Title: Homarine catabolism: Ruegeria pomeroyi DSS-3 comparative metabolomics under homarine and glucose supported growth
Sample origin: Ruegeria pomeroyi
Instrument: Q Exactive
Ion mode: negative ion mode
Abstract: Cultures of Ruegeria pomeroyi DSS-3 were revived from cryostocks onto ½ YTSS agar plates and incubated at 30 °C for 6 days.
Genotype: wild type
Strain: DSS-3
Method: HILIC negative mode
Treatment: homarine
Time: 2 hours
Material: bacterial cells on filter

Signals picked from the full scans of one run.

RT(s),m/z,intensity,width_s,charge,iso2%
611,137.046,4.8e4,9,-,-
611,165.040,4.7e4,14,-,-
611,216.922,4.7e4,26,-,-
611,150.030,4.6e4,16,-,-
611,191.057,4.4e4,13,-,-
611,200.094,4.2e4,14,-,-
611,200.057,4.1e4,8,-,-
611,206.047,3.5e4,13,-,-
611,164.082,3.2e4,14,-,-
612,95.024,1.1e5,14,-,-
612,97.003,4.5e4,8,-,-
612,370.869,3.1e4,11,-,-
613,123.901,1.1e5,8,-,-
613,293.891,3.3e4,20,-,-
614,157.036,1.0e5,11,-,-
614,61.003,8.4e4,12,-,-
616,138.970,4.0e4,17,-,-
618,61.014,5.5e4,33,-,-
618,354.866,3.2e4,10,-,-
619,100.945,9.1e4,23,-,-
620,95.975,1.2e5,53,-,-
620,213.074,1.2e5,6,-,-
620,195.939,3.5e4,11,-,-
621,214.081,1.2e5,44,-,-
621,312.900,4.0e4,21,-,-
622,156.980,4.0e4,9,-,-
622,82.048,3.9e4,25,-,-
623,61.015,5.9e4,35,-,-
623,125.899,4.9e4,32,-,-
623,370.869,4.3e4,10,-,-
624,194.939,2.2e5,57,-,-
624,103.039,4.4e4,34,-,-
624,218.963,3.9e4,8,-,-
625,90.009,4.8e4,20,-,-
625,227.201,4.5e4,7,-,-
625,61.004,4.3e4,8,-,-
625,61.008,3.4e4,9,-,-
625,133.040,3.4e4,20,-,-
625,143.070,3.3e4,31,-,-
626,71.013,1.3e5,17,-,-
627,235.121,7.3e4,40,-,-
627,127.025,4.8e4,11,-,-
627,246.930,3.3e4,18,-,-
628,149.046,7.8e4,24,-,-
628,67.029,5.7e4,9,-,-
628,115.006,5.4e4,10,-,-
628,140.046,4.4e4,23,-,-
628,168.049,4.3e4,29,-,-
628,184.062,3.8e4,17,-,-
628,61.008,3.6e4,8,-,-
629,145.051,2.9e5,9,-,-
629,122.035,1.3e5,8,-,-
629,138.066,1.3e5,47,-,-
629,177.077,7.2e4,10,-,-
629,164.046,4.2e4,22,-,-
629,216.089,4.0e4,18,-,-
629,191.093,3.4e4,9,-,-
629,207.051,3.4e4,7,-,-
630,155.946,1.5e5,62,-,-
630,118.050,1.3e5,14,-,-
630,174.961,6.2e4,62,-,-
630,146.035,5.7e4,12,-,-
630,79.956,4.3e4,8,-,-
630,107.037,4.2e4,16,-,-
630,94.029,3.8e4,9,-,-
631,156.943,1.2e5,59,-,-
631,301.998,7.7e4,11,-,-
631,101.034,3.6e4,6,-,-
632,174.954,2.7e5,61,-,-
632,226.845,4.4e4,28,-,-
632,161.082,4.3e4,18,-,-
632,61.026,4.0e4,29,-,-
632,108.039,3.3e4,27,-,-
634,292.892,1.4e5,58,-,-
634,189.088,9.4e4,13,-,-
634,87.019,4.9e4,78,-,-
634,139.050,3.6e4,11,-,-
634,212.937,3.2e4,6,-,-
634,234.921,7.3e4,44,-,-
635,165.040,4.4e4,13,-,-
635,123.019,3.4e4,21,-,-
637,233.924,1.0e5,62,-,-
637,103.039,4.6e4,36,-,-
637,61.016,4.4e4,27,-,-
637,370.869,4.3e4,24,-,-
638,166.061,4.1e4,13,-,-
638,206.046,4.0e4,6,-,-
638,210.078,3.7e4,13,-,-
639,228.932,7.0e4,54,-,-
639,204.913,4.7e4,31,-,-
639,216.921,4.6e4,21,-,-
639,146.024,3.9e4,12,-,-
639,294.888,3.8e4,15,-,-
640,246.930,4.8e4,25,-,-
641,226.842,3.9e4,16,-,-
641,61.007,3.2e4,7,-,-
642,235.953,9.1e4,67,-,-
642,170.996,4.4e4,24,-,-
642,322.886,4.2e4,10,-,-
642,76.990,3.1e4,17,-,-
643,193.014,4.9e4,10,-,-
643,203.056,4.0e4,11,-,-
643,116.034,3.8e4,21,-,-
643,94.029,3.3e4,6,-,-
644,162.959,9.8e4,54,-,-
645,122.035,1.2e5,16,-,-
645,108.019,9.5e4,9,-,-
645,90.009,6.2e4,17,-,-
645,300.904,5.8e4,50,-,-
645,184.062,4.7e4,10,-,-
645,165.077,4.3e4,17,-,-
646,237.061,9.0e4,14,-,-
646,166.957,7.3e4,33,-,-
646,144.975,5.8e4,10,-,-
646,312.900,5.1e4,30,-,-
646,293.891,4.0e4,17,-,-
647,234.932,9.0e4,31,-,-
647,332.884,3.3e4,21,-,-
648,61.003,9.2e4,18,-,-
649,122.966,8.3e4,60,-,-
649,61.016,6.9e4,12,-,-
649,134.972,5.9e4,29,-,-
649,190.073,4.9e4,31,-,-
649,89.013,4.8e4,13,-,-
650,310.902,2.1e5,59,-,-
650,188.939,7.9e4,49,-,-
651,180.957,7.7e4,24,-,-
652,194.905,1.8e5,48,-,-
652,128.009,5.2e4,15,-,-
652,226.845,4.2e4,26,-,-
652,61.008,4.1e4,16,-,-
653,140.965,6.4e4,35,-,-
653,61.026,4.2e4,21,-,-
653,212.877,3.2e4,10,-,-
654,61.017,1.0e5,11,-,-
654,313.931,6.5e4,25,-,-
654,288.909,4.5e4,16,-,-
654,116.024,4.0e4,19,-,-
654,222.915,3.7e4,30,-,-
655,191.056,2.1e5,11,-,-
655,61.027,4.5e4,10,-,-
655,123.905,3.2e4,18,-,-
656,310.102,8.5e4,17,-,-
656,125.899,4.4e4,8,-,-
656,135.030,4.3e4,6,-,-
656,105.935,3.6e4,12,-,-
656,94.029,3.2e4,8,-,-
656,212.938,3.1e4,18,-,-
656,164.082,3.1e4,6,-,-
657,195.051,6.0e4,13,-,-
658,186.040,1.5e5,13,-,-
658,93.008,5.8e4,10,-,-
658,72.992,4.9e4,29,-,-
658,311.169,3.2e4,6,-,-
659,147.067,1.1e5,19,-,-
659,198.078,6.7e4,59,-,-
659,202.073,6.3e4,25,-,-
659,129.091,6.2e4,77,-,-
659,172.062,5.8e4,24,-,-
659,133.059,5.2e4,43,-,-
659,157.011,3.9e4,7,-,-
660,74.993,1.8e5,74,-,-
660,61.036,1.2e5,19,-,-
660,341.109,3.6e4,7,-,-
661,116.927,2.5e5,41,-,-
663,316.016,1.0e5,7,-,-
663,114.055,7.5e4,7,-,-
663,208.022,6.4e4,11,-,-
663,134.960,4.7e4,38,-,-
664,173.045,1.4e5,12,-,-
664,161.045,7.8e4,45,-,-
664,80.011,7.0e4,67,-,-
664,283.637,4.5e4,89,-,-
664,373.023,4.3e4,9,-,-
664,473.283,4.0e4,10,-,-
665,96.055,8.5e4,27,-,-
665,108.056,6.1e4,27,-,-
665,112.039,4.9e4,16,-,-
665,150.030,4.5e4,6,-,-
665,360.006,3.8e4,9,-,-
665,134.071,3.8e4,5,-,-
665,283.630,3.3e4,69,-,-
666,61.001,2.0e5,5,-,-
666,100.003,3.1e4,7,-,-
666,207.036,1.3e5,20,-,-
666,225.034,4.2e4,6,-,-
667,122.032,5.2e4,11,-,-
667,227.201,4.5e4,45,-,-
668,91.058,2.8e5,11,-,-
668,110.043,6.2e4,15,-,-
668,165.077,5.7e4,7,-,-
668,67.029,5.1e4,7,-,-
668,273.008,4.9e4,6,-,-
668,221.154,3.9e4,29,-,-
669,61.016,1.1e5,5,-,-
669,183.017,5.9e4,18,-,-
669,146.035,5.1e4,12,-,-
669,61.026,5.0e4,11,-,-
669,378.994,4.7e4,14,-,-
669,160.061,4.6e4,9,-,-
